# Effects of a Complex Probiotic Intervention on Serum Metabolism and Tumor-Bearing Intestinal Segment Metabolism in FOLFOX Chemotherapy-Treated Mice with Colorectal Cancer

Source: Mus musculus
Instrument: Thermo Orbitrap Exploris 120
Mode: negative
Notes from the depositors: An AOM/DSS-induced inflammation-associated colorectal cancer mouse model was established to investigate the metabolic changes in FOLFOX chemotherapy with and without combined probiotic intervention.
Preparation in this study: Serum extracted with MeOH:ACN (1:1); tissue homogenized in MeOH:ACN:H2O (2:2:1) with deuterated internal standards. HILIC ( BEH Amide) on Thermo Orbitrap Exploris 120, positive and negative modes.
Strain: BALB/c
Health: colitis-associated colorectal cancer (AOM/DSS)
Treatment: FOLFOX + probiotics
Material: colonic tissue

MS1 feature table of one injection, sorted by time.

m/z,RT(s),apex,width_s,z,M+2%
843.657,99,3.6e5,8,1,-
295.061,99,3.5e5,23,-,-
867.656,99,2.9e5,7,1,-
185.038,99,2.3e5,16,-,-
273.006,99,2.1e5,4,-,-
195.810,99,1.2e5,5,-,-
199.037,99,9.3e5,4,-,-
117.055,99,7.5e5,5,-,-
88.004,99,5.8e5,34,-,-
208.061,99,3.7e5,5,-,-
201.033,99,3.5e5,4,-,-
285.206,99,3.3e5,9,-,-
841.641,99,2.9e5,7,1,-
354.038,99,2.8e5,10,-,-
163.061,99,2.2e5,4,-,-
828.619,99,2.1e5,6,-,-
324.122,99,2.0e5,4,-,-
197.807,99,1.5e5,19,-,-
183.001,99,1.4e5,14,-,-
833.630,99,1.3e5,4,-,-
296.099,100,6.4e5,7,-,-
815.625,100,4.9e5,6,1,-
766.570,100,4.3e5,8,-,-
158.060,100,3.4e5,32,-,-
791.582,100,3.0e5,9,-,-
728.556,100,2.7e5,28,-,-
779.576,100,2.1e5,26,-,-
359.094,100,1.4e5,3,-,-
84.620,101,5.2e5,3,-,-
817.640,101,3.1e5,8,1,-
561.340,101,3.0e5,4,-,-
588.358,101,2.9e5,4,-,-
293.064,101,2.9e5,5,-,-
257.088,101,2.0e5,3,-,-
151.039,101,1.7e5,5,-,-
259.038,101,1.1e5,4,-,-
525.363,101,2.8e5,3,-,-
901.541,101,2.2e5,29,-,-
228.027,101,2.1e5,18,-,-
143.991,101,2.0e5,24,-,-
226.030,101,1.8e5,3,-,-
826.605,101,1.7e5,5,-,-
275.032,101,1.6e5,3,-,-
187.097,101,1.6e5,6,-,-
320.083,101,1.5e5,3,-,-
852.538,101,1.4e5,9,-,-
382.080,102,7.2e5,4,-,-
177.040,102,5.6e5,32,-,-
142.050,102,4.1e5,5,-,-
148.043,102,3.4e5,4,-,-
381.096,102,3.3e5,4,-,-
453.153,102,3.3e5,4,-,-
253.048,102,3.3e5,5,-,-
806.603,102,3.2e5,7,-,-
390.194,102,2.7e5,5,-,-
364.069,102,2.5e5,3,-,-
272.055,102,1.8e5,3,-,-
822.513,102,1.8e5,7,-,-
158.082,102,1.7e5,3,-,-
309.278,102,1.3e5,27,-,-
831.622,102,1.1e5,4,-,-
115.039,103,9.8e5,8,-,-
775.594,103,4.1e5,6,1,-
231.043,103,3.7e5,5,-,-
892.617,103,3.3e5,4,-,-
790.572,103,2.6e5,5,-,-
112.003,103,2.0e5,32,-,-
185.056,103,1.9e5,4,-,-
327.133,103,1.7e5,3,-,-
849.531,103,1.6e5,6,1,-
294.039,103,1.3e5,5,-,-
795.493,103,1.2e5,4,-,-
763.553,103,1.4e6,7,-,-
361.123,103,9.1e5,11,-,-
687.546,103,4.9e5,5,1,-
81.949,103,3.3e5,7,-,-
578.243,103,3.1e5,5,-,-
235.973,103,2.8e5,25,-,-
639.901,103,2.8e5,4,2,-
289.616,103,2.6e5,3,-,-
891.569,103,1.4e5,4,-,-
82.060,103,1.2e5,4,-,-
84.842,103,1.1e5,3,-,-
762.542,104,8.2e5,5,-,-
805.600,104,7.9e5,7,-,-
735.518,104,7.8e5,6,1,-
84.732,104,6.2e5,6,-,-
83.025,104,4.9e5,31,-,-
859.558,104,4.1e5,5,1,-
159.029,104,3.7e5,31,-,-
203.022,104,3.5e5,24,-,-
301.069,104,3.0e5,10,-,-
875.574,104,2.9e5,7,1,-
84.951,104,2.9e5,7,-,-
786.573,104,2.8e5,7,-,-
239.058,104,2.2e5,5,-,-
837.594,104,2.2e5,6,1,-
616.468,104,1.7e5,5,-,-
518.359,104,1.6e5,4,-,-
347.108,104,1.6e5,8,-,-
229.155,105,1.4e6,7,1,-
803.588,105,1.2e6,6,1,-
843.583,105,6.5e5,7,-,-
807.602,105,4.4e5,5,1,-
80.965,105,4.3e5,4,-,-
366.134,105,2.8e5,12,-,-
630.375,105,2.0e5,5,-,-
101.020,105,1.7e5,9,-,-
835.516,105,1.6e5,18,-,-
798.575,105,1.5e5,5,-,-
838.485,105,1.5e5,5,-,-
154.050,105,1.5e5,9,-,-
182.031,105,1.3e5,20,-,-
164.035,105,1.2e5,7,-,-
747.563,105,9.6e5,6,1,-
146.027,105,8.2e5,7,-,-
138.055,105,6.2e5,5,-,-
492.344,105,5.8e5,5,-,-
183.027,105,3.1e5,13,-,-
162.022,105,2.7e5,4,-,-
161.035,105,1.8e5,28,-,-
629.319,105,1.7e5,4,-,-
862.533,105,1.6e5,5,-,-
865.506,105,1.4e5,5,-,-
364.123,105,1.3e5,3,-,-
155.001,106,1.1e6,30,-,-
979.630,106,8.6e5,4,1,22
626.344,106,6.9e5,5,1,-
148.007,106,5.2e5,5,-,-
733.547,106,4.1e5,5,-,-
490.329,106,3.2e5,4,-,-
371.242,106,3.1e5,6,-,-
564.365,106,3.1e5,4,-,-
893.551,106,2.9e5,5,-,-
148.040,106,2.2e5,42,-,-
86.024,106,2.1e5,30,-,-
389.289,106,2.0e5,43,-,-
455.110,106,1.7e5,3,-,-
929.514,106,1.6e5,3,-,-
172.957,106,1.3e5,10,-,-
222.037,106,1.1e5,7,-,-
241.216,106,1.1e5,14,-,-
869.553,107,1.1e6,4,1,-
905.515,107,7.8e5,4,1,-
605.319,107,6.6e5,4,1,-
578.300,107,4.8e5,5,1,-
526.292,107,4.7e5,5,-,-
359.067,107,3.5e5,3,-,-
340.059,107,2.3e5,3,-,-
313.040,107,2.3e5,4,-,-
362.041,107,2.2e5,3,-,-
375.041,107,1.6e5,3,-,-
189.112,107,1.6e5,5,-,-
434.237,107,1.5e5,4,-,-
897.586,107,1.4e5,3,-,-
528.308,107,9.5e5,4,1,-
98.394,107,8.5e5,4,-,-
485.090,107,6.4e5,28,-,-
488.313,107,4.8e5,4,1,-
583.334,107,4.8e5,4,-,-
541.324,107,4.2e5,4,-,-
867.537,107,4.1e5,4,1,-
656.338,107,2.4e5,3,-,-
219.977,107,1.7e5,24,-,-
558.332,107,1.6e5,3,-,-
113.024,107,1.4e5,26,-,-
187.040,107,1.4e5,5,-,-
179.037,107,1.4e5,16,-,-
907.530,108,1.3e6,4,1,-
98.506,108,8.9e5,3,-,-
130.014,108,7.0e5,30,-,-
155.020,108,4.1e5,34,-,-
654.322,108,4.1e5,4,-,-
95.025,108,3.7e5,31,-,-
423.153,108,3.0e5,5,-,-
854.493,108,2.6e5,5,-,-
158.988,108,1.8e5,23,-,-
236.104,108,1.7e5,32,-,-
72.009,108,1.6e5,29,-,-
965.534,108,1.5e5,3,-,-
209.045,108,1.3e5,11,-,-
240.019,108,1.2e5,9,-,-
913.576,109,9.9e5,5,1,15
967.549,109,6.6e5,3,1,-
226.082,109,6.4e5,4,-,-
581.319,109,6.4e5,4,-,-
98.171,109,5.7e5,3,-,-
142.025,109,4.4e5,51,-,-
554.301,109,4.1e5,4,-,-
104.034,109,3.2e5,12,-,-
983.522,109,3.2e5,4,1,-
693.380,109,3.2e5,3,-,-
98.618,109,3.1e5,3,-,-
596.523,109,3.0e5,11,-,-
544.299,109,2.7e5,3,-,-
843.537,109,2.6e5,4,-,-
497.286,109,2.3e5,21,-,-
620.353,109,2.3e5,3,-,-
970.523,109,2.0e5,3,-,-
388.178,109,2.0e5,5,-,-
386.074,109,2.0e5,16,-,-
87.020,109,1.7e5,3,-,-
293.175,109,1.3e6,35,1,-
247.111,109,1.1e6,3,-,-
450.297,109,8.1e5,4,1,-
73.029,109,6.7e5,44,-,-
977.586,109,6.5e5,3,-,-
121.029,109,4.3e5,36,-,-
1033.613,109,4.2e5,3,-,-
286.103,109,3.0e5,4,-,-
572.240,109,2.5e5,3,-,-
112.040,109,2.5e5,29,-,-
243.134,109,2.4e5,3,-,-
588.214,109,2.3e5,3,-,-
166.061,109,1.9e5,48,-,-
360.158,109,1.9e5,3,-,-
219.174,109,1.8e5,43,-,-
741.506,109,1.5e5,7,-,-
1029.572,110,1.2e6,3,1,-
596.285,110,1.2e6,3,1,-
777.381,110,1.0e6,4,1,-
871.528,110,9.2e5,3,1,-
555.347,110,8.3e5,4,-,-
612.259,110,6.9e5,3,-,-
190.017,110,6.2e5,3,-,-
144.030,110,4.5e5,36,-,-
1009.612,110,4.3e5,3,-,-
599.259,110,4.3e5,3,-,-
855.498,110,4.0e5,5,1,-
830.492,110,3.6e5,4,-,-
615.233,110,3.3e5,4,-,-
169.061,110,3.3e5,12,-,-
202.026,110,3.1e5,21,-,-
128.572,110,2.1e5,3,-,-
227.201,110,1.8e5,32,-,-
614.330,111,1.5e6,3,1,-
478.292,111,1.0e6,4,1,-
832.508,111,1.0e6,5,-,-
951.571,111,7.8e5,3,-,-
92.726,111,5.7e5,3,-,-
111.947,111,4.4e5,36,-,-
805.498,111,4.0e5,4,-,-
95.280,111,3.8e5,3,-,-
670.356,111,3.4e5,4,-,-
616.345,111,3.2e5,5,-,-
72.993,111,3.0e5,38,-,-
92.837,111,2.8e5,5,-,-
824.540,111,2.7e5,3,-,-
82.954,111,2.2e5,13,-,-
845.557,111,2.1e5,11,-,-
174.022,111,1.3e5,11,-,-
808.509,111,1.2e6,4,1,-
1037.645,111,7.8e5,3,1,-
210.016,111,7.0e5,8,-,-
1009.548,111,6.6e5,3,1,-
90.059,111,6.6e5,3,-,-
612.313,111,6.2e5,3,-,-
74.035,111,5.5e5,3,-,-
688.297,111,4.1e5,3,-,-
1035.562,111,3.9e5,3,-,-
781.500,111,3.5e5,5,-,-
777.573,111,3.5e5,4,-,-
479.276,111,3.4e5,14,-,-
608.391,111,3.3e5,4,-,-
652.309,111,3.2e5,3,-,-
874.542,111,3.2e5,3,-,-
90.170,111,3.1e5,3,-,-
796.509,111,2.8e5,4,-,-
990.588,111,2.6e5,3,-,-
356.170,111,2.0e5,11,-,-
277.050,111,1.8e5,6,-,-
290.019,111,1.8e5,3,-,-
237.007,111,1.6e5,10,-,-
641.088,111,1.5e5,27,-,-
806.495,112,1.5e6,3,1,-
100.004,112,1.4e6,43,-,-
962.558,112,1.2e6,3,1,-
782.495,112,1.1e6,3,-,-
321.049,112,1.0e6,6,-,-
224.067,112,8.9e5,7,-,-
1013.578,112,7.8e5,3,-,-
986.557,112,7.2e5,4,1,-
628.308,112,7.1e5,4,1,-
599.498,112,6.9e5,13,1,-
275.008,112,6.8e5,4,-,-
250.057,112,6.6e5,5,-,-
1011.561,112,5.7e5,3,-,-
488.089,112,5.1e5,17,-,-
205.028,112,4.4e5,15,-,-
881.622,112,4.0e5,3,-,-
963.698,112,3.9e5,3,-,-
918.570,112,3.2e5,4,-,-
119.034,112,3.1e5,5,-,-
255.067,112,2.3e5,3,-,-
279.028,112,2.2e5,15,-,-
268.030,112,2.1e5,8,-,-
180.077,112,2.0e5,6,-,-
253.039,112,1.2e5,7,-,-
476.276,113,1.4e6,4,1,-
250.950,113,1.4e6,7,-,-
233.029,113,8.7e5,31,-,-
236.041,113,5.5e5,4,-,-
414.125,113,5.1e5,4,-,-
261.090,113,4.6e5,3,-,-
74.932,113,4.1e5,3,-,-
179.031,113,3.3e5,20,-,-
938.560,113,3.2e5,3,-,-
606.375,113,3.1e5,4,-,-
831.498,113,3.1e5,5,-,-
255.046,113,2.8e5,11,-,-
251.976,113,2.7e5,4,-,-
309.014,113,2.5e5,3,-,-
276.036,113,2.5e5,13,-,-
293.036,113,2.4e5,3,-,-
884.585,113,2.3e5,3,-,-
241.046,113,2.1e5,84,-,-
534.354,113,2.0e5,3,-,-
779.585,113,1.8e5,3,-,-
784.510,113,7.6e5,3,1,-
583.336,113,6.9e5,4,-,-
508.339,113,5.4e5,3,-,-
624.385,113,5.2e5,3,-,-
621.386,113,4.0e5,3,-,-
985.547,113,3.6e5,3,-,-
664.379,113,3.0e5,3,-,-
177.990,113,2.1e5,13,-,-
607.373,113,2.0e5,3,-,-
308.000,113,2.0e5,55,-,-
568.359,114,7.6e5,3,1,-
942.467,114,6.2e5,3,-,-
760.510,114,5.6e5,5,1,-
521.259,114,5.3e5,4,-,-
758.495,114,4.0e5,5,1,-
405.203,114,2.1e5,3,-,-
126.030,114,1.9e5,4,-,-
114.936,114,1.6e5,42,-,-
157.025,114,1.3e5,7,-,-
413.289,114,1.2e5,13,-,-
646.356,114,1.5e6,5,1,-
441.087,114,1.2e6,3,1,-
687.185,114,9.3e5,3,-,-
788.419,114,8.0e5,3,-,-
349.075,114,6.3e5,3,-,-
241.057,114,6.1e5,3,-,-
457.060,114,6.0e5,5,-,-
969.637,114,5.7e5,5,-,-
365.049,114,5.5e5,3,-,-
506.323,114,5.0e5,3,-,-
826.405,114,4.5e5,5,1,-
366.104,114,3.7e5,5,-,-
556.319,114,3.6e5,7,-,-
914.436,114,2.9e5,3,-,-
704.362,114,2.0e5,4,-,-
248.972,114,1.7e5,64,-,-
303.049,115,1.4e6,6,-,-
281.050,115,1.3e6,7,-,-
571.128,115,1.2e6,5,1,-
263.039,115,9.5e5,7,-,-
280.066,115,9.5e5,6,-,-
610.370,115,9.4e5,3,-,-
352.123,115,6.0e5,5,-,-
305.046,115,4.8e5,5,-,-
235.108,115,3.9e5,3,-,-
223.038,115,3.7e5,3,-,-
1071.312,115,3.6e5,3,-,-
825.214,115,3.5e5,3,1,-
637.306,115,3.1e5,3,-,-
841.187,115,3.0e5,3,-,-
593.354,115,2.5e5,3,-,-
786.402,115,2.3e5,3,-,-
800.379,115,1.8e5,3,-,-
297.242,115,1.5e5,74,-,-
1030.483,116,1.4e6,3,1,-
625.183,116,1.4e6,3,1,-
557.134,116,1.0e6,5,1,-
573.105,116,9.8e5,5,1,-
530.300,116,8.1e5,4,1,28
852.434,116,7.8e5,3,1,-
135.032,116,6.1e5,4,-,-
608.354,116,5.0e5,3,-,-
798.379,116,4.1e5,3,-,-
282.082,116,3.3e5,6,-,-
504.307,116,3.3e5,3,-,-
360.113,116,3.2e5,3,-,-
469.104,116,2.7e5,4,-,-
1093.479,116,2.5e5,3,-,-
352.088,116,2.4e5,7,-,-
636.102,116,2.3e5,5,-,-
188.056,116,2.0e5,9,-,-
350.057,116,1.5e5,19,-,-
825.398,116,1.3e6,4,-,-
1016.466,116,9.1e5,3,1,-
189.055,116,7.0e5,5,-,-
212.082,116,6.6e5,9,-,-
587.363,116,4.9e5,3,-,-
277.023,116,4.8e5,6,-,-
672.333,116,4.8e5,3,-,-
630.325,116,4.7e5,4,1,-
115.021,116,4.2e5,6,-,-
592.320,116,3.2e5,3,-,-
